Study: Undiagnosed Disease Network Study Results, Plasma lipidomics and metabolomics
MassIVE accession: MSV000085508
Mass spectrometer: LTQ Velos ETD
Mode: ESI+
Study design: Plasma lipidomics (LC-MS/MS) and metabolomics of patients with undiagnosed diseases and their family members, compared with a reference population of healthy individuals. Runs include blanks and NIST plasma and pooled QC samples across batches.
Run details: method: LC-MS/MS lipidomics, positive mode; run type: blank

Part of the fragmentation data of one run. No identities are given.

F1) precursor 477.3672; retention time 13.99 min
[
85.0307 : 0.069
165.9721 : 0.069
303.1099 : 0.066
313.3411 : 0.135
335.1562 : 0.088
337.1464 : 0.853
358.8560 : 0.085
360.8697 : 0.087
370.1412 : 0.117
389.2673 : 0.054
391.9304 : 0.074
392.8913 : 0.065
416.9865 : 0.390
418.3549 : 0.218
419.3211 : 0.195
438.7598 : 0.065
459.4096 : 0.162
460.2292 : 1.000
]

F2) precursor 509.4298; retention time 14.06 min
[
123.0224 : 0.027
154.0614 : 0.278
356.2050 : 1.000
357.1998 : 0.053
449.1299 : 0.020
478.3006 : 0.256
479.3400 : 0.018
491.4150 : 0.035
492.4371 : 0.031
]

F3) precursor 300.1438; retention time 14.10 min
[
79.0071 : 0.139
80.9486 : 0.233
109.0259 : 0.243
110.1073 : 0.281
154.0313 : 0.143
164.9312 : 0.639
199.0974 : 0.178
200.0842 : 0.260
214.9867 : 0.354
218.2422 : 0.305
240.1849 : 0.362
243.1405 : 0.202
254.2758 : 0.482
259.1251 : 0.146
261.8286 : 0.377
264.0094 : 0.499
283.2758 : 1.000
283.9940 : 0.310
]

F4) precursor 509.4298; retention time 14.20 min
[
123.0421 : 0.035
154.0188 : 0.359
356.1894 : 1.000
357.1703 : 0.044
372.7642 : 0.019
419.3340 : 0.012
449.1922 : 0.023
450.9328 : 0.016
478.2433 : 0.293
479.3541 : 0.026
491.2906 : 0.038
492.4194 : 0.015
503.0075 : 0.012
]

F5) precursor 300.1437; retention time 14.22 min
[
151.1831 : 0.090
155.9622 : 0.094
164.9814 : 0.074
167.9784 : 0.071
181.9374 : 0.120
183.1757 : 0.084
188.0836 : 0.101
195.1644 : 0.556
199.0736 : 0.511
200.1038 : 0.387
240.7653 : 0.141
242.1197 : 0.425
272.1124 : 0.125
276.8780 : 0.075
282.2614 : 0.764
283.2365 : 1.000
285.2793 : 0.160
]

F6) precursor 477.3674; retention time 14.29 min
[
197.0364 : 0.143
256.9340 : 0.084
311.0565 : 0.122
337.1241 : 0.510
338.3008 : 0.143
340.9751 : 0.273
341.9166 : 0.105
357.1721 : 0.271
367.3534 : 0.083
389.0078 : 0.084
392.0446 : 0.168
395.1550 : 0.112
416.2529 : 0.122
417.1206 : 0.156
419.2086 : 0.238
459.3473 : 0.337
460.2928 : 1.000
468.8642 : 0.161
]

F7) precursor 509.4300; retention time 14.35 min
[
123.0526 : 0.043
154.0337 : 0.318
154.9828 : 0.012
356.2244 : 1.000
357.3742 : 0.037
419.3774 : 0.011
449.2946 : 0.022
451.1220 : 0.023
478.3344 : 0.265
479.3369 : 0.025
491.2956 : 0.025
492.2035 : 0.017
]

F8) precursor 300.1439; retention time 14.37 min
[
85.0132 : 0.140
96.0377 : 0.086
108.0383 : 0.093
116.1023 : 0.205
160.1084 : 0.142
168.1068 : 0.316
199.0925 : 0.074
214.8713 : 0.193
226.2663 : 0.078
228.1608 : 0.236
240.2837 : 0.112
241.0216 : 0.074
256.7278 : 0.424
258.0890 : 0.075
259.0457 : 0.091
263.2763 : 0.105
282.0732 : 0.480
283.2326 : 1.000
]

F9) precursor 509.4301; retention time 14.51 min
[
123.1197 : 0.049
154.0565 : 0.295
154.8996 : 0.017
338.4091 : 0.013
356.2697 : 1.000
357.2317 : 0.045
392.8004 : 0.013
426.9500 : 0.018
449.3059 : 0.016
449.9570 : 0.011
451.1842 : 0.022
467.4013 : 0.011
478.4044 : 0.264
479.3315 : 0.019
491.1999 : 0.032
492.2788 : 0.013
]

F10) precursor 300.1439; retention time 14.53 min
[
105.9706 : 0.154
108.0040 : 0.178
127.0926 : 0.264
154.0561 : 0.596
172.2188 : 0.113
173.1350 : 0.321
213.1115 : 0.367
223.2762 : 0.144
238.9986 : 0.314
241.0518 : 0.584
242.0757 : 0.230
255.9277 : 0.226
258.2345 : 0.187
270.1284 : 0.336
282.2915 : 0.420
283.2218 : 1.000
284.0120 : 0.180
]

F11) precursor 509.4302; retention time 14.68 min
[
123.0470 : 0.031
154.0529 : 0.318
338.3411 : 0.012
356.2502 : 1.000
357.2854 : 0.027
423.9639 : 0.014
449.2491 : 0.011
451.4554 : 0.015
478.3222 : 0.248
479.3092 : 0.025
491.5012 : 0.031
492.4626 : 0.018
]

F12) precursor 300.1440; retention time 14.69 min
[
85.0722 : 0.122
96.8577 : 0.085
138.9721 : 0.121
159.1017 : 0.111
161.0983 : 0.121
162.9488 : 0.098
184.1766 : 0.089
200.0657 : 0.294
215.0436 : 0.092
223.1955 : 0.123
225.9673 : 0.197
242.1335 : 0.186
244.3014 : 0.094
245.0664 : 0.295
257.0516 : 0.095
263.9521 : 0.133
282.0831 : 1.000
283.1764 : 0.672
]

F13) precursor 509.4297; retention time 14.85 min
[
123.1171 : 0.026
154.0167 : 0.361
338.2449 : 0.015
356.1999 : 1.000
357.2934 : 0.032
394.0613 : 0.015
424.8432 : 0.010
426.7910 : 0.013
449.1159 : 0.016
450.9919 : 0.012
473.2055 : 0.014
478.3923 : 0.303
479.3497 : 0.014
491.3823 : 0.043
492.4292 : 0.033
]

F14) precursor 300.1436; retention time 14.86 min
[
80.9884 : 0.026
111.0477 : 0.045
198.9134 : 0.374
202.1247 : 0.088
214.9737 : 0.120
220.0649 : 0.125
225.1575 : 0.066
242.0466 : 0.271
257.0281 : 0.113
265.2574 : 0.042
268.1506 : 0.078
282.9121 : 1.000
]

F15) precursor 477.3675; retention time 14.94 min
[
123.1581 : 0.102
183.1982 : 0.083
197.1842 : 0.070
224.9670 : 0.074
310.3479 : 0.604
337.2299 : 0.301
341.7953 : 0.085
357.1997 : 0.059
391.8932 : 0.106
417.2920 : 0.263
419.8940 : 0.132
424.1860 : 0.083
431.2287 : 0.069
441.2689 : 0.076
459.1733 : 0.669
460.2349 : 1.000
468.3027 : 0.155
469.1856 : 0.132
]

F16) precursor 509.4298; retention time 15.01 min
[
123.0593 : 0.030
154.1073 : 0.266
356.2566 : 1.000
357.3689 : 0.045
372.8787 : 0.011
423.9608 : 0.019
449.2427 : 0.018
450.7979 : 0.019
478.4418 : 0.299
490.5190 : 0.013
491.4226 : 0.017
492.3435 : 0.012
497.1011 : 0.013
]

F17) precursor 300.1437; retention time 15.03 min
[
106.0320 : 0.086
107.9633 : 0.081
114.0158 : 0.124
169.9794 : 0.034
193.0921 : 0.124
200.1178 : 0.095
211.1450 : 0.033
226.1923 : 0.184
240.1632 : 0.141
241.0818 : 0.169
241.9816 : 0.080
242.8120 : 0.154
250.3055 : 0.063
257.2108 : 0.043
268.1351 : 0.034
270.0314 : 0.101
282.0801 : 0.219
283.0650 : 1.000
]

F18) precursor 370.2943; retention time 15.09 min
[
72.0952 : 0.028
77.0502 : 0.014
79.0710 : 0.027
98.0167 : 0.098
104.0900 : 0.012
122.9961 : 1.000
154.0357 : 0.513
198.0240 : 0.018
199.0216 : 0.296
217.1422 : 0.119
247.1812 : 0.012
288.2099 : 0.036
310.1370 : 0.029
311.2368 : 0.018
334.1250 : 0.020
339.1754 : 0.119
352.1603 : 0.044
]

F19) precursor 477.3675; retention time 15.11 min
[
252.2304 : 0.216
297.1784 : 0.253
310.2938 : 0.408
323.9803 : 0.206
337.1195 : 0.691
358.0553 : 0.239
360.6945 : 0.207
391.8818 : 0.277
392.8676 : 0.389
417.0097 : 0.605
419.2556 : 1.000
435.0281 : 0.236
436.0705 : 0.282
441.8761 : 0.208
458.7664 : 0.558
459.5509 : 0.891
460.2713 : 0.929
468.8222 : 0.358
]

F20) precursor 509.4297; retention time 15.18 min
[
123.0425 : 0.025
154.0919 : 0.265
356.2974 : 1.000
357.4092 : 0.028
448.5036 : 0.011
449.3405 : 0.015
451.2845 : 0.017
478.4459 : 0.255
479.4409 : 0.020
491.3301 : 0.029
492.4283 : 0.027
]

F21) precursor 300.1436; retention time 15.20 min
[
80.9398 : 0.125
97.9623 : 0.144
107.9246 : 0.082
113.9949 : 0.078
163.0911 : 0.110
173.0020 : 0.131
214.0027 : 0.207
216.2693 : 0.163
226.1619 : 0.173
242.1623 : 0.276
255.9573 : 0.086
256.8940 : 0.181
264.0422 : 0.139
272.2610 : 0.105
273.1772 : 0.067
281.3178 : 0.220
282.1890 : 0.362
283.2355 : 1.000
]

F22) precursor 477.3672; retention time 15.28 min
[
185.1164 : 0.093
303.2202 : 0.145
311.3801 : 0.164
337.2148 : 0.291
341.8362 : 0.116
371.0687 : 0.089
392.0534 : 0.119
393.0977 : 0.240
406.3950 : 0.094
413.4002 : 0.094
417.0358 : 0.265
419.2669 : 0.167
420.0036 : 0.100
435.3872 : 0.102
459.4282 : 1.000
460.3716 : 0.708
461.3388 : 0.164
468.0952 : 0.150
]

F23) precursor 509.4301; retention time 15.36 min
[
123.1035 : 0.038
154.0779 : 0.307
356.2181 : 1.000
357.2796 : 0.083
424.8939 : 0.014
449.1042 : 0.023
451.0780 : 0.025
478.3392 : 0.295
479.4546 : 0.017
491.3419 : 0.031
492.5180 : 0.011
]

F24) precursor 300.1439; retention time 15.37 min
[
156.0363 : 0.131
160.9589 : 0.080
173.0028 : 0.070
200.0239 : 0.087
214.8109 : 0.192
226.0350 : 0.085
242.1307 : 0.141
242.8903 : 0.280
244.1309 : 0.088
257.9344 : 0.258
266.1536 : 0.064
271.0266 : 0.052
282.1844 : 1.000
283.1454 : 0.809
]

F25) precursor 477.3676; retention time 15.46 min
[
198.9269 : 0.120
283.9036 : 0.104
329.0748 : 0.097
335.0304 : 0.129
337.1634 : 0.071
361.2003 : 0.144
365.0875 : 0.091
392.9442 : 0.378
394.8878 : 0.119
396.1079 : 0.100
416.9555 : 0.162
420.0561 : 0.284
431.2636 : 0.140
449.3390 : 0.120
458.5161 : 0.164
459.3672 : 0.826
460.4050 : 1.000
469.0733 : 0.328
]

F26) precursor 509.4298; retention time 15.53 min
[
122.9964 : 0.019
154.0450 : 0.256
356.1942 : 1.000
357.1787 : 0.050
419.2808 : 0.014
423.7466 : 0.011
449.3230 : 0.024
478.2951 : 0.288
479.2654 : 0.024
491.3778 : 0.020
]

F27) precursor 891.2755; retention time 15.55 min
[
394.4258 : 0.386
633.2089 : 0.191
772.4403 : 0.249
796.5211 : 0.152
806.1758 : 0.933
808.9950 : 0.341
810.2372 : 0.277
812.4515 : 0.319
825.1796 : 0.249
828.3868 : 0.506
831.2822 : 0.629
832.8826 : 1.000
833.7562 : 0.173
847.3069 : 0.369
855.3835 : 0.275
856.7626 : 0.176
872.5911 : 0.436
874.2721 : 0.513
]

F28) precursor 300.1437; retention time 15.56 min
[
80.9806 : 0.095
141.0542 : 0.075
143.0537 : 0.100
168.1737 : 0.181
184.1883 : 0.574
191.9516 : 0.143
200.1399 : 0.066
214.8771 : 0.149
226.1320 : 0.125
240.2050 : 0.867
244.2227 : 0.180
253.1195 : 0.094
257.0064 : 0.390
272.2722 : 0.077
282.3157 : 0.334
283.1834 : 1.000
283.8241 : 0.340
]

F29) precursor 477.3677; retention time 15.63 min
[
123.1147 : 0.222
283.0462 : 0.155
309.8591 : 0.114
332.3748 : 0.189
337.0954 : 0.224
357.0517 : 0.409
383.0920 : 0.121
392.6734 : 0.530
394.9837 : 0.128
417.0277 : 0.346
417.7706 : 0.122
419.2939 : 0.269
419.9315 : 0.195
441.1763 : 0.170
441.9471 : 0.129
459.2702 : 0.590
460.2617 : 1.000
469.0869 : 0.116
]

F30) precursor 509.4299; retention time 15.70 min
[
123.0775 : 0.023
154.1020 : 0.220
356.1791 : 1.000
357.3051 : 0.040
449.3085 : 0.033
449.9831 : 0.011
467.4211 : 0.011
473.0518 : 0.016
478.2561 : 0.226
479.2025 : 0.015
491.4429 : 0.022
492.3099 : 0.025
]

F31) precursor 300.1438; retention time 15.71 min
[
137.1290 : 0.053
163.1020 : 0.051
165.0650 : 0.087
168.0015 : 0.090
175.1749 : 0.248
181.0311 : 0.093
185.0370 : 0.100
199.1967 : 0.053
200.1624 : 0.115
237.1232 : 0.104
239.7720 : 0.160
241.0039 : 0.191
242.0155 : 0.174
261.9426 : 0.048
264.1584 : 0.149
282.1900 : 0.412
283.1815 : 0.560
300.1425 : 1.000
]

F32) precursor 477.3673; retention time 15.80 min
[
285.2191 : 0.106
307.2996 : 0.088
323.3029 : 0.123
337.1131 : 0.219
347.1817 : 0.090
357.1008 : 0.113
360.9693 : 0.096
392.9754 : 0.306
417.3845 : 0.262
418.6663 : 0.384
419.3430 : 0.220
420.0300 : 0.074
438.9458 : 0.081
444.3050 : 0.078
459.2871 : 0.344
460.2307 : 1.000
468.8491 : 0.119
477.3605 : 0.793
]

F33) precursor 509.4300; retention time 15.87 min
[
123.0590 : 0.016
154.0340 : 0.238
356.1785 : 1.000
357.2339 : 0.055
424.8533 : 0.010
448.8786 : 0.012
451.0262 : 0.021
478.4016 : 0.235
479.3857 : 0.033
491.3546 : 0.054
492.3140 : 0.012
]

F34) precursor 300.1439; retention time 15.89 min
[
102.0467 : 0.108
169.1064 : 0.068
173.0339 : 0.141
199.1586 : 0.249
200.0247 : 0.162
201.1650 : 0.186
206.8380 : 0.081
208.1408 : 0.045
213.0368 : 0.050
214.9930 : 0.046
240.2346 : 0.156
241.7825 : 0.222
243.0675 : 0.057
257.8133 : 0.212
265.0876 : 0.221
273.2820 : 0.052
282.1802 : 0.483
283.1710 : 1.000
]

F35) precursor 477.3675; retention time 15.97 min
[
101.0423 : 0.338
154.0956 : 0.107
165.0330 : 0.101
205.1489 : 0.123
211.2032 : 0.116
294.2686 : 0.211
310.2526 : 0.127
337.1813 : 0.270
340.8446 : 0.142
341.9176 : 0.301
357.1969 : 0.291
392.3397 : 0.279
417.1994 : 0.913
419.2595 : 0.358
441.0403 : 0.186
441.8586 : 0.123
460.3324 : 1.000
468.7982 : 0.182
]

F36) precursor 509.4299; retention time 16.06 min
[
123.0945 : 0.024
154.0248 : 0.320
356.2131 : 1.000
357.3526 : 0.046
423.9576 : 0.020
449.1365 : 0.015
450.9114 : 0.012
478.3250 : 0.294
479.2932 : 0.023
491.4223 : 0.028
492.5086 : 0.012
]

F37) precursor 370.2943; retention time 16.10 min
[
79.0744 : 0.021
81.0950 : 0.077
98.0949 : 0.121
121.0956 : 0.019
123.0932 : 1.000
149.1806 : 0.013
154.0748 : 0.295
199.2087 : 0.326
217.0821 : 0.103
247.1856 : 0.052
271.2380 : 0.018
310.3221 : 0.017
312.2247 : 0.015
314.2603 : 0.035
339.2808 : 0.120
352.2527 : 0.047
353.3812 : 0.014
370.2910 : 0.633
]

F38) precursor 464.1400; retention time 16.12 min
[
102.8598 : 0.055
110.0968 : 0.056
147.0658 : 0.096
149.0447 : 0.142
151.0411 : 0.066
238.9616 : 0.053
271.9601 : 0.080
303.8758 : 0.055
341.0186 : 0.159
342.0143 : 0.177
343.0154 : 1.000
355.2380 : 0.057
360.0291 : 0.082
361.0276 : 0.453
380.1311 : 0.058
389.0953 : 0.054
421.6605 : 0.059
431.0859 : 0.240
]

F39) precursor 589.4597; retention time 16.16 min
[
171.2135 : 0.032
418.2428 : 0.033
431.1519 : 0.034
448.9601 : 0.025
453.5447 : 0.049
490.8367 : 0.034
492.9510 : 0.025
504.8700 : 0.046
507.0430 : 0.026
513.3008 : 0.032
528.0462 : 0.027
529.3203 : 0.048
531.3495 : 1.000
537.3647 : 0.023
553.3448 : 0.031
570.7280 : 0.057
571.6212 : 0.115
572.3780 : 0.042
]

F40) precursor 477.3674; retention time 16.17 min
[
101.9254 : 0.250
163.8979 : 0.331
164.9201 : 1.000
192.7910 : 0.297
220.0144 : 0.254
357.1462 : 0.907
365.7777 : 0.302
414.6900 : 0.283
]

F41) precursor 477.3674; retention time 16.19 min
[
151.1647 : 0.111
185.0497 : 0.119
197.2147 : 0.123
225.1487 : 0.146
285.1595 : 0.216
337.1208 : 0.286
359.0722 : 0.242
360.8769 : 0.189
371.1444 : 0.156
391.8902 : 0.407
393.2437 : 0.137
416.9950 : 0.621
418.8308 : 0.393
445.3043 : 0.145
446.2273 : 0.170
459.3110 : 0.833
460.3046 : 1.000
468.1756 : 0.123
]

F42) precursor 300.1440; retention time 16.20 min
[
80.9487 : 0.040
106.0019 : 0.057
120.0628 : 0.098
158.9950 : 0.045
170.0898 : 0.051
198.9274 : 0.058
199.9898 : 0.044
230.2810 : 0.119
239.1803 : 0.142
240.9685 : 0.122
257.2096 : 0.054
263.9842 : 0.079
282.0322 : 0.675
283.2245 : 1.000
]

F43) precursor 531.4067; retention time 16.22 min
[
97.1004 : 0.022
111.0459 : 0.097
122.8708 : 0.030
124.9881 : 0.031
167.1651 : 0.029
169.1660 : 0.016
241.1903 : 0.013
273.1348 : 0.391
291.1704 : 0.272
301.1413 : 0.010
345.1951 : 1.000
346.0854 : 0.015
363.2879 : 0.018
512.3579 : 0.030
513.3696 : 0.370
]

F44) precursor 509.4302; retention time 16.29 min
[
123.1063 : 0.014
154.0672 : 0.338
155.1528 : 0.012
227.0347 : 0.011
338.2402 : 0.015
356.2254 : 1.000
357.2321 : 0.067
449.3951 : 0.023
450.8249 : 0.012
478.3164 : 0.343
479.3351 : 0.030
490.9376 : 0.024
]

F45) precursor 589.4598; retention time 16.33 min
[
292.0328 : 0.037
352.1675 : 0.033
387.0805 : 0.034
469.2079 : 0.043
470.8404 : 0.035
472.9979 : 0.070
503.8105 : 0.072
507.1717 : 0.041
509.2924 : 0.043
528.9724 : 0.099
531.2442 : 1.000
531.8576 : 0.067
544.5067 : 0.038
553.1351 : 0.044
554.1589 : 0.063
571.3893 : 0.184
572.3211 : 0.194
589.4636 : 0.705
]

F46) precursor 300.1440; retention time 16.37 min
[
141.1115 : 0.092
230.2434 : 0.087
232.1003 : 0.130
235.0359 : 0.068
240.0665 : 0.169
241.2832 : 0.120
242.0678 : 0.415
244.0262 : 0.298
269.0963 : 0.066
281.2450 : 0.079
282.3149 : 0.187
283.2023 : 1.000
]

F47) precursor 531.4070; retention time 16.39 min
[
104.9520 : 0.010
106.9549 : 0.010
111.0357 : 0.146
122.9935 : 0.017
125.0841 : 0.024
167.1512 : 0.034
169.1828 : 0.020
185.2364 : 0.041
273.1512 : 0.495
291.1527 : 0.305
345.1703 : 1.000
363.2838 : 0.017
391.2360 : 0.010
471.1919 : 0.016
473.0623 : 0.017
495.4931 : 0.014
512.5301 : 0.029
513.3365 : 0.445
]

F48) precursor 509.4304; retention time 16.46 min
[
123.0496 : 0.028
154.0576 : 0.287
356.1982 : 1.000
357.2693 : 0.045
416.8016 : 0.012
449.2309 : 0.010
478.2723 : 0.239
479.3402 : 0.023
491.0328 : 0.020
492.3199 : 0.026
]

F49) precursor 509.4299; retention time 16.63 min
[
123.0920 : 0.033
154.0833 : 0.215
356.3094 : 1.000
357.3282 : 0.070
449.4416 : 0.020
478.3677 : 0.306
479.3971 : 0.022
490.7456 : 0.015
491.6525 : 0.041
]

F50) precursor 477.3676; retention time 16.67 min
[
143.1573 : 0.131
225.0151 : 0.081
283.2273 : 0.090
301.3231 : 0.077
310.3447 : 0.061
314.2661 : 0.066
337.1405 : 0.105
341.1397 : 0.066
357.1398 : 0.146
358.2057 : 0.066
371.2202 : 0.086
392.9316 : 0.142
417.1196 : 0.284
419.2087 : 0.296
446.2769 : 0.060
459.2581 : 0.563
460.2554 : 1.000
469.2993 : 0.076
]

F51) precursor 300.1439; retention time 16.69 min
[
199.2343 : 0.184
200.0935 : 0.066
214.9464 : 0.145
216.2114 : 0.127
237.2385 : 0.072
240.9392 : 0.204
242.1957 : 0.291
243.0054 : 0.346
254.2085 : 0.310
257.0548 : 0.281
257.9880 : 0.108
264.2096 : 0.077
270.2283 : 0.165
282.2787 : 0.232
283.2711 : 1.000
]

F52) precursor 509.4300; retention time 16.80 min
[
123.1147 : 0.030
154.0821 : 0.248
356.3008 : 1.000
357.3653 : 0.027
424.9549 : 0.015
449.3194 : 0.015
450.8451 : 0.014
478.4557 : 0.228
490.8698 : 0.031
491.5894 : 0.040
492.5502 : 0.011
]

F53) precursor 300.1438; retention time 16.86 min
[
156.0741 : 0.154
158.9962 : 0.259
168.1201 : 0.467
173.0941 : 0.064
183.0792 : 0.207
199.1236 : 0.246
212.0545 : 0.065
215.0541 : 0.140
228.1497 : 0.073
240.1089 : 0.427
243.0014 : 0.158
244.1574 : 0.208
265.1198 : 0.171
268.2325 : 0.039
283.2435 : 1.000
]

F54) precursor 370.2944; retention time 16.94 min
[
81.0573 : 0.115
98.0840 : 0.052
121.0918 : 0.021
122.9962 : 1.000
123.8609 : 0.014
154.0510 : 0.401
188.9921 : 0.014
199.0191 : 0.373
217.0836 : 0.079
229.1740 : 0.018
230.0850 : 0.015
284.9107 : 0.018
288.0948 : 0.014
310.2128 : 0.018
314.3777 : 0.016
335.1620 : 0.018
339.1342 : 0.103
352.4289 : 0.038
]

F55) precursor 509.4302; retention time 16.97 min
[
123.0478 : 0.038
154.0198 : 0.334
154.8728 : 0.010
253.0608 : 0.012
338.3640 : 0.014
356.1912 : 1.000
357.1724 : 0.061
423.8615 : 0.015
449.3868 : 0.023
450.3402 : 0.012
473.3101 : 0.012
478.2972 : 0.264
479.4055 : 0.013
491.1742 : 0.048
492.3619 : 0.027
]

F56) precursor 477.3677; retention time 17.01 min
[
165.0716 : 0.162
274.1144 : 0.130
283.2782 : 0.108
292.0302 : 0.104
337.3067 : 0.211
353.0754 : 0.116
357.1111 : 0.130
361.9284 : 0.116
372.3551 : 0.106
391.9552 : 0.217
392.9476 : 0.226
416.9314 : 0.196
418.8083 : 0.279
434.0528 : 0.136
435.2652 : 0.109
459.3741 : 0.688
460.3061 : 1.000
467.8156 : 0.114
]

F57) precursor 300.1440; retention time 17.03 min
[
83.0082 : 0.107
99.1037 : 0.082
105.9570 : 0.069
145.1502 : 0.245
162.8914 : 0.265
168.0829 : 0.150
170.0880 : 0.117
173.1131 : 0.125
199.1810 : 0.151
200.1366 : 0.620
211.2325 : 0.069
213.1215 : 0.082
214.0416 : 0.115
215.1400 : 0.128
230.2246 : 0.205
240.1638 : 0.332
242.0781 : 0.180
283.3051 : 1.000
]

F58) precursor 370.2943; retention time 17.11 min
[
95.1305 : 0.074
98.1227 : 0.099
121.0632 : 0.016
123.0181 : 1.000
154.0695 : 0.493
189.1369 : 0.021
198.0658 : 0.029
199.0902 : 0.269
217.0726 : 0.094
243.1892 : 0.026
244.1646 : 0.036
247.1941 : 0.020
255.0394 : 0.016
310.2518 : 0.040
339.2090 : 0.100
352.2551 : 0.044
353.2949 : 0.018
361.8794 : 0.016
]

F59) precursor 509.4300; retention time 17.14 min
[
123.1640 : 0.024
154.1009 : 0.303
155.1835 : 0.019
356.2584 : 1.000
357.3031 : 0.093
449.2179 : 0.020
451.0728 : 0.025
478.4211 : 0.266
479.3823 : 0.039
491.3519 : 0.030
492.5000 : 0.015
]

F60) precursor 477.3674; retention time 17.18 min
[
211.0297 : 0.062
281.0948 : 0.063
309.3132 : 0.172
340.8848 : 0.098
343.3374 : 0.060
358.9084 : 0.067
364.4132 : 0.065
372.2824 : 0.078
387.1051 : 0.058
417.1660 : 0.192
418.0758 : 0.079
419.2026 : 0.250
419.9766 : 0.055
429.3478 : 0.052
432.8552 : 0.063
435.2842 : 0.133
459.0691 : 0.289
460.2550 : 1.000
]

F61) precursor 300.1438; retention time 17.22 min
[
88.8814 : 0.270
106.0881 : 0.072
107.9426 : 0.220
130.1278 : 0.242
142.0033 : 0.137
159.1644 : 0.523
160.9755 : 0.206
199.1234 : 0.107
200.1201 : 0.121
215.1097 : 0.344
242.2523 : 0.395
251.1670 : 0.268
256.3168 : 0.388
257.1704 : 0.166
258.0844 : 0.151
264.0811 : 0.296
282.2330 : 1.000
283.2358 : 0.379
]

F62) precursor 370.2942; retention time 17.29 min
[
81.0943 : 0.126
98.0876 : 0.181
121.1520 : 0.026
123.0055 : 1.000
139.1228 : 0.036
146.9858 : 0.029
149.0759 : 0.022
154.0547 : 0.342
171.2115 : 0.021
199.0111 : 0.304
216.0727 : 0.026
217.1280 : 0.152
259.1033 : 0.027
310.2031 : 0.056
314.2940 : 0.023
339.2302 : 0.069
352.1793 : 0.025
353.1893 : 0.022
]

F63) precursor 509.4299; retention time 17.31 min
[
123.1294 : 0.019
154.0898 : 0.284
155.0352 : 0.020
356.2906 : 1.000
357.3781 : 0.029
437.9652 : 0.010
449.3052 : 0.030
451.4558 : 0.021
478.3679 : 0.272
479.4958 : 0.022
491.2673 : 0.028
492.3570 : 0.018
501.2876 : 0.015
]

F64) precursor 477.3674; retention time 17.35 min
[
123.0374 : 0.201
240.1083 : 0.111
310.2679 : 0.283
337.2434 : 0.162
340.9084 : 0.117
341.9337 : 0.161
359.4147 : 0.115
375.6731 : 0.120
377.1275 : 0.159
383.1233 : 0.140
392.7990 : 0.247
394.7950 : 0.104
417.1643 : 0.316
418.1565 : 0.225
419.0292 : 0.233
454.3510 : 0.114
459.2642 : 0.707
460.1959 : 1.000
]

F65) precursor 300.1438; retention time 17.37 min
[
116.1079 : 0.111
130.0545 : 0.074
156.0357 : 0.049
161.9776 : 0.151
184.1795 : 0.074
187.1377 : 0.115
200.2129 : 0.201
202.9742 : 0.056
214.8654 : 0.098
241.1197 : 0.113
243.1221 : 0.117
256.9630 : 0.034
258.1477 : 0.085
264.1721 : 0.198
281.2741 : 0.239
282.2274 : 0.640
283.1400 : 1.000
285.2999 : 0.041
]

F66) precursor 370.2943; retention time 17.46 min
[
95.0993 : 0.030
121.1500 : 0.016
123.0425 : 1.000
124.0352 : 0.016
154.0702 : 0.442
199.1186 : 0.357
215.2714 : 0.017
217.2042 : 0.055
239.2871 : 0.013
282.2599 : 0.014
283.2043 : 0.019
284.9072 : 0.025
310.2977 : 0.032
314.2318 : 0.014
324.3664 : 0.017
339.2933 : 0.100
352.3718 : 0.041
353.2636 : 0.047
]

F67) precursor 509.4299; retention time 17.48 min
[
123.0607 : 0.037
154.0777 : 0.251
155.1057 : 0.019
338.2597 : 0.011
356.2554 : 1.000
357.2450 : 0.064
423.7525 : 0.018
449.6951 : 0.015
478.3551 : 0.240
479.3037 : 0.026
491.4892 : 0.044
492.4645 : 0.021
]

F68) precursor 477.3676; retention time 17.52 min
[
123.0201 : 0.090
337.0608 : 0.223
338.1623 : 0.098
351.0549 : 0.130
357.0632 : 0.159
391.8730 : 0.169
392.8658 : 0.140
394.7884 : 0.120
416.9299 : 0.247
417.7297 : 0.185
419.3689 : 0.114
431.3507 : 0.118
432.8602 : 0.171
434.9752 : 0.086
459.3042 : 0.319
460.2228 : 1.000
461.4120 : 0.170
468.9502 : 0.129
]

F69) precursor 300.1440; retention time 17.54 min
[
132.0243 : 0.117
137.0062 : 0.069
167.9438 : 0.066
199.0766 : 0.055
211.1798 : 0.078
214.8134 : 0.232
219.1788 : 0.050
223.8786 : 0.070
229.1711 : 0.192
239.1083 : 0.095
240.0160 : 0.336
242.1668 : 0.051
254.1656 : 0.082
257.9327 : 0.112
268.1837 : 0.083
281.0090 : 0.137
282.3533 : 1.000
283.1507 : 0.484
]

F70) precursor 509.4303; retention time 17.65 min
[
123.0962 : 0.031
154.0375 : 0.311
356.2227 : 1.000
357.3045 : 0.029
449.0509 : 0.028
450.9262 : 0.033
478.4462 : 0.281
479.4446 : 0.021
491.4036 : 0.040
492.4297 : 0.020
]

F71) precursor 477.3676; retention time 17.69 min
[
123.0326 : 0.138
264.2269 : 0.182
273.1673 : 0.108
306.1975 : 0.101
337.1245 : 0.292
356.2363 : 0.133
365.2495 : 0.139
391.8927 : 0.283
392.7684 : 0.185
395.1445 : 0.130
417.1991 : 0.220
418.1850 : 0.140
419.1051 : 0.146
448.4975 : 0.096
458.2740 : 0.182
459.2985 : 0.726
460.2828 : 1.000
468.7081 : 0.181
]

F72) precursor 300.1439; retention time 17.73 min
[
71.0637 : 0.068
81.0041 : 0.161
107.0344 : 0.150
143.0835 : 0.190
154.0941 : 0.118
164.9189 : 0.302
167.9815 : 0.131
240.2534 : 0.506
241.0721 : 0.238
245.1965 : 0.189
246.0929 : 0.087
254.1834 : 0.143
257.0562 : 0.562
258.2899 : 0.176
272.0187 : 0.089
281.2179 : 0.123
283.2256 : 1.000
284.0105 : 0.110
]

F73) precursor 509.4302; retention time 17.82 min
[
123.0667 : 0.021
154.0452 : 0.296
155.1240 : 0.014
356.1959 : 1.000
357.2400 : 0.083
373.0297 : 0.011
451.4014 : 0.014
478.2930 : 0.336
479.2485 : 0.033
490.2955 : 0.010
491.3185 : 0.072
492.2217 : 0.024
]

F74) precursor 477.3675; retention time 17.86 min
[
189.0410 : 0.153
225.0829 : 0.133
310.1658 : 0.197
323.1703 : 0.150
337.2424 : 0.333
340.9606 : 0.109
383.2866 : 0.087
392.1314 : 0.109
403.1082 : 0.204
407.4405 : 0.089
417.2267 : 0.330
419.0944 : 0.531
425.2047 : 0.120
435.4163 : 0.086
441.3058 : 0.107
459.3730 : 0.829
460.2196 : 1.000
461.2755 : 0.187
]
